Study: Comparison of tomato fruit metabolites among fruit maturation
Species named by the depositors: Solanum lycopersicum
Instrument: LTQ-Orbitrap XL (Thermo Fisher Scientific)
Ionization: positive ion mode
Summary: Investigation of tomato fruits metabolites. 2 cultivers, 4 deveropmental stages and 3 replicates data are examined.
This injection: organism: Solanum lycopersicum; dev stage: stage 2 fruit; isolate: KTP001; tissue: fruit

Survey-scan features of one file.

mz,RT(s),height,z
327.041,1809,5.3e4,-
294.264,1811,2.2e5,-
266.233,1813,1.2e5,-
235.186,1813,5.9e4,-
327.037,1815,3.5e4,-
295.267,1820,3.5e4,-
235.169,1820,3.4e4,-
199.206,1822,5.4e4,-
327.027,1824,5.1e4,-
578.517,1824,3.4e4,-
578.325,1826,3.2e4,-
578.335,1828,3.2e4,-
235.184,1839,8.3e4,-
327.022,1839,5.9e4,-
223.064,1841,5.6e4,-
376.233,1843,4.8e4,-
578.348,1843,3.4e4,-
645.292,1845,1.6e5,1
182.985,1847,9.5e4,-
122.964,1847,3.5e4,-
199.208,1849,6.1e4,-
578.302,1852,5.1e4,-
327.034,1854,5.1e4,-
327.026,1856,5.1e4,-
235.175,1858,5.9e4,-
578.008,1866,3.3e4,-
235.185,1868,9.1e4,-
578.114,1870,4.0e4,-
360.238,1870,3.8e4,-
578.076,1873,3.4e4,-
199.204,1877,6.4e4,-
578.361,1879,3.8e4,-
608.268,1879,3.6e4,-
578.314,1879,3.3e4,-
235.176,1881,5.2e4,-
578.387,1881,4.3e4,-
237.148,1881,3.9e4,-
199.199,1883,8.0e4,-
578.062,1883,5.4e4,3
578.083,1883,4.6e4,-
